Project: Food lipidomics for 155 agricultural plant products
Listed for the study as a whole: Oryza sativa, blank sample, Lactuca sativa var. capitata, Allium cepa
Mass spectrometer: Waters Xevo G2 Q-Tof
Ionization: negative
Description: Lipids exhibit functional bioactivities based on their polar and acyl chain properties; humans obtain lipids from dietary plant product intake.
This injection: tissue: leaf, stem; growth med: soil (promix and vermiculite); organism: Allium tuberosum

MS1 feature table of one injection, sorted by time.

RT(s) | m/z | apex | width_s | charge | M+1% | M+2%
596 | 182.835 | 3.0e2 | 1 | - | - | -
596 | 324.711 | 2.1e2 | 2 | - | - | -
596 | 672.476 | 4.0e2 | 5 | - | - | -
597 | 937.522 | 6.9e2 | 1 | - | - | -
597 | 951.514 | 5.2e2 | 2 | - | - | -
597 | 142.882 | 4.5e2 | 4 | - | - | -
597 | 485.288 | 2.5e2 | 3 | - | - | -
597 | 101.934 | 2.2e2 | 5 | - | - | -
597 | 320.717 | 5.1e2 | 6 | - | - | -
598 | 144.881 | 5.3e2 | 2 | - | - | -
598 | 231.937 | 2.3e2 | 3 | - | - | -
598 | 697.474 | 4.2e2 | 10 | - | - | -
598 | 937.539 | 4.6e2 | 2 | 1 | 94 | 26
598 | 691.431 | 2.4e2 | 3 | - | - | -
599 | 695.462 | 7.8e2 | 3 | 1 | 47 | -
599 | 123.058 | 2.3e2 | 2 | - | - | -
599 | 669.458 | 7.5e2 | 4 | - | - | -
599 | 693.454 | 4.8e2 | 3 | - | - | -
600 | 261.891 | 2.1e2 | 3 | - | - | -
600 | 670.459 | 3.0e2 | 2 | - | - | -
600 | 697.487 | 3.6e2 | 3 | - | - | -
601 | 109.039 | 7.9e2 | 4 | - | - | -
601 | 951.524 | 3.2e2 | 2 | - | - | -
601 | 124.052 | 2.9e2 | 1 | - | - | -
601 | 106.041 | 2.7e2 | 4 | - | - | -
601 | 134.036 | 2.2e2 | 3 | - | - | -
601 | 324.711 | 2.0e2 | 3 | - | - | -
601 | 219.848 | 5.3e2 | 7 | - | - | -
601 | 123.058 | 4.6e2 | 3 | - | - | -
601 | 245.945 | 2.2e2 | 2 | - | - | -
601 | 263.889 | 2.0e2 | 3 | - | - | -
601 | 952.506 | 3.4e2 | 2 | - | - | -
602 | 159.973 | 3.6e2 | 3 | - | - | -
602 | 199.803 | 3.4e2 | 2 | - | - | -
602 | 137.028 | 2.2e2 | 5 | - | - | -
602 | 144.885 | 4.7e2 | 3 | - | - | -
603 | 1031.897 | 2.3e2 | 3 | - | - | -
603 | 693.455 | 3.6e2 | 3 | - | - | -
603 | 672.463 | 3.4e2 | 2 | - | - | -
603 | 697.478 | 3.8e2 | 2 | - | - | -
603 | 691.440 | 3.8e2 | 3 | - | - | -
604 | 691.430 | 3.1e2 | 4 | - | - | -
604 | 322.716 | 4.6e2 | 1 | - | - | -
604 | 187.944 | 3.4e2 | 2 | - | - | -
604 | 672.479 | 4.6e2 | 2 | - | - | -
604 | 937.516 | 4.4e2 | 3 | - | - | -
604 | 139.050 | 2.9e2 | 1 | - | - | -
604 | 120.056 | 2.8e2 | 2 | - | - | -
604 | 201.956 | 2.8e2 | 2 | - | - | -
604 | 142.884 | 2.7e2 | 2 | - | - | -
605 | 159.975 | 2.1e2 | 3 | - | - | -
605 | 673.480 | 3.2e2 | 4 | - | - | -
605 | 124.052 | 2.6e2 | 1 | - | - | -
605 | 937.543 | 5.2e2 | 2 | - | - | -
605 | 134.039 | 2.5e2 | 3 | - | - | -
606 | 672.466 | 7.1e2 | 2 | - | - | -
606 | 695.467 | 6.8e2 | 3 | 1 | 60 | 71
606 | 142.881 | 4.5e2 | 1 | - | - | -
606 | 951.512 | 2.8e2 | 2 | - | - | -
606 | 123.055 | 2.2e2 | 2 | - | - | -
607 | 113.000 | 2.5e2 | 2 | - | - | -
607 | 221.848 | 3.1e2 | 3 | - | - | -
607 | 320.720 | 3.0e2 | 2 | - | - | -
607 | 324.717 | 2.6e2 | 2 | - | - | -
607 | 125.036 | 2.1e2 | 1 | - | - | -
608 | 199.806 | 4.3e2 | 2 | - | - | -
608 | 159.981 | 4.7e2 | 1 | - | - | -
608 | 257.818 | 2.1e2 | 2 | - | - | -
608 | 123.059 | 3.0e2 | 3 | - | - | -
608 | 951.529 | 2.0e2 | 4 | - | - | -
609 | 142.885 | 2.8e2 | 3 | - | - | -
609 | 286.759 | 2.4e2 | 3 | - | - | -
609 | 101.933 | 3.7e2 | 2 | - | - | -
609 | 694.438 | 3.6e2 | 2 | - | - | -
609 | 693.441 | 3.1e2 | 2 | - | - | -
610 | 219.846 | 4.2e2 | 4 | - | - | -
610 | 239.065 | 2.4e2 | 2 | - | - | -
610 | 669.453 | 7.0e2 | 10 | - | - | -
610 | 939.543 | 4.1e2 | 1 | - | - | -
610 | 106.044 | 3.2e2 | 2 | - | - | -
611 | 691.431 | 3.6e2 | 2 | - | - | -
611 | 221.841 | 3.1e2 | 4 | - | - | -
611 | 938.537 | 3.8e2 | 10 | - | - | -
612 | 672.466 | 3.2e2 | 2 | - | - | -
612 | 951.515 | 2.5e2 | 3 | - | - | -
612 | 137.008 | 2.2e2 | 2 | - | - | -
612 | 695.465 | 6.7e2 | 3 | - | - | -
612 | 130.041 | 2.2e2 | 2 | - | - | -
612 | 321.971 | 2.0e2 | 2 | - | - | -
612 | 731.424 | 4.2e2 | 2 | - | - | -
613 | 137.032 | 3.0e2 | 3 | - | - | -
613 | 201.956 | 2.9e2 | 2 | - | - | -
613 | 106.041 | 2.8e2 | 3 | - | - | -
614 | 693.457 | 4.9e2 | 3 | - | - | -
614 | 195.812 | 4.5e2 | 5 | - | - | -
614 | 124.039 | 2.3e2 | 2 | - | - | -
614 | 109.038 | 7.5e2 | 2 | - | - | -
614 | 144.881 | 3.7e2 | 2 | - | - | -
614 | 938.556 | 4.0e2 | 2 | 1 | 36 | -
614 | 221.847 | 3.0e2 | 2 | - | - | -
614 | 162.896 | 2.7e2 | 2 | - | - | -
614 | 146.964 | 2.3e2 | 2 | - | - | -
614 | 219.848 | 3.9e2 | 5 | - | - | -
614 | 159.976 | 2.2e2 | 3 | - | - | -
615 | 937.535 | 5.1e2 | 8 | - | - | -
615 | 842.596 | 2.2e2 | 2 | - | - | -
615 | 697.478 | 3.2e2 | 3 | - | - | -
615 | 197.809 | 5.5e2 | 2 | - | - | -
615 | 696.476 | 2.7e2 | 3 | - | - | -
616 | 142.882 | 5.1e2 | 3 | - | - | -
616 | 320.715 | 3.7e2 | 2 | - | - | -
616 | 134.032 | 3.3e2 | 2 | - | - | -
616 | 780.445 | 3.0e2 | 2 | - | - | -
616 | 671.463 | 8.0e2 | 2 | - | - | -
616 | 219.843 | 2.4e2 | 4 | - | - | -
616 | 324.714 | 2.2e2 | 2 | - | - | -
616 | 669.447 | 6.1e2 | 4 | 1 | 58 | -
617 | 671.472 | 7.9e2 | 9 | - | - | -
617 | 695.467 | 7.4e2 | 7 | 1 | 51 | -
617 | 146.959 | 2.2e2 | 1 | - | - | -
618 | 148.052 | 3.2e2 | 4 | - | - | -
618 | 791.409 | 3.1e2 | 1 | - | - | -
618 | 669.458 | 7.8e2 | 3 | - | - | -
618 | 697.487 | 3.5e2 | 2 | - | - | -
618 | 106.043 | 3.3e2 | 2 | - | - | -
619 | 226.895 | 2.0e2 | 1 | - | - | -
619 | 219.847 | 4.4e2 | 1 | - | - | -
619 | 324.718 | 3.0e2 | 2 | - | - | -
620 | 691.441 | 3.6e2 | 3 | - | - | -
620 | 139.007 | 2.3e2 | 2 | - | - | -
620 | 142.880 | 4.3e2 | 3 | - | - | -
620 | 952.516 | 3.7e2 | 2 | - | - | -
621 | 142.885 | 2.8e2 | 2 | - | - | -
621 | 695.469 | 7.8e2 | 23 | - | - | -
621 | 150.061 | 3.8e2 | 2 | - | - | -
621 | 134.036 | 2.8e2 | 3 | - | - | -
621 | 137.035 | 2.1e2 | 4 | - | - | -
621 | 127.051 | 2.8e2 | 2 | - | - | -
621 | 669.447 | 6.4e2 | 3 | - | - | -
622 | 123.055 | 3.2e2 | 2 | - | - | -
623 | 694.456 | 3.5e2 | 1 | - | - | -
623 | 187.942 | 2.1e2 | 4 | - | - | -
623 | 756.429 | 5.2e2 | 2 | - | - | -
624 | 124.054 | 4.1e2 | 2 | - | - | -
624 | 697.484 | 3.7e2 | 4 | - | - | -
624 | 324.971 | 4.4e2 | 1 | - | - | -
624 | 221.841 | 4.0e2 | 2 | - | - | -
624 | 938.535 | 2.4e2 | 6 | - | - | -
625 | 144.882 | 5.2e2 | 3 | - | - | -
625 | 693.450 | 3.9e2 | 1 | - | - | -
625 | 320.717 | 4.5e2 | 2 | - | - | -
625 | 102.933 | 4.6e2 | 2 | - | - | -
625 | 137.037 | 3.6e2 | 2 | - | - | -
625 | 670.446 | 3.1e2 | 3 | - | - | -
625 | 673.480 | 2.8e2 | 3 | - | - | -
626 | 322.716 | 6.3e2 | 3 | - | - | -
626 | 197.808 | 4.9e2 | 4 | - | - | -
626 | 672.477 | 3.4e2 | 2 | - | - | -
626 | 106.041 | 2.4e2 | 2 | - | - | -
626 | 182.841 | 2.4e2 | 4 | - | - | -
627 | 199.808 | 3.6e2 | 2 | - | - | -
627 | 430.631 | 2.4e2 | 2 | - | - | -
627 | 938.531 | 4.0e2 | 2 | - | - | -
627 | 169.878 | 2.8e2 | 2 | - | - | -
628 | 951.520 | 3.0e2 | 2 | - | - | -
628 | 146.883 | 2.5e2 | 2 | - | - | -
628 | 136.052 | 2.3e2 | 2 | - | - | -
628 | 219.843 | 3.2e2 | 3 | - | - | -
628 | 231.927 | 2.7e2 | 2 | - | - | -
628 | 257.820 | 2.6e2 | 4 | - | - | -
628 | 120.056 | 2.6e2 | 1 | - | - | -
628 | 288.748 | 2.2e2 | 2 | - | - | -
628 | 261.888 | 7.3e2 | 1 | - | - | -
628 | 696.466 | 3.5e2 | 4 | - | - | -
628 | 101.933 | 3.4e2 | 3 | - | - | -
629 | 672.470 | 4.2e2 | 1 | - | - | -
629 | 123.058 | 3.5e2 | 4 | - | - | -
629 | 106.042 | 2.2e2 | 4 | - | - | -
629 | 399.923 | 2.3e2 | 2 | - | - | -
629 | 187.942 | 3.2e2 | 4 | - | - | -
629 | 669.467 | 6.9e2 | 2 | - | - | -
629 | 157.931 | 3.0e2 | 3 | - | - | -
630 | 692.450 | 2.7e2 | 2 | - | - | -
630 | 142.882 | 2.6e2 | 6 | - | - | -
630 | 951.514 | 2.1e2 | 2 | - | - | -
630 | 158.978 | 7.7e2 | 2 | - | - | -
630 | 937.549 | 6.2e2 | 2 | - | - | -
630 | 199.803 | 3.3e2 | 4 | - | - | -
631 | 693.441 | 5.5e2 | 1 | - | - | -
631 | 144.881 | 5.0e2 | 2 | - | - | -
631 | 134.895 | 2.0e2 | 1 | - | - | -
631 | 182.837 | 4.8e2 | 1 | - | - | -
631 | 136.055 | 2.6e2 | 2 | - | - | -
631 | 670.456 | 3.2e2 | 2 | - | - | -
631 | 148.060 | 2.9e2 | 1 | - | - | -
631 | 136.047 | 2.1e2 | 3 | - | - | -
632 | 938.535 | 6.5e2 | 2 | - | - | -
632 | 159.970 | 6.0e2 | 3 | - | - | -
632 | 952.522 | 4.9e2 | 3 | - | - | -
632 | 122.035 | 2.8e2 | 1 | - | - | -
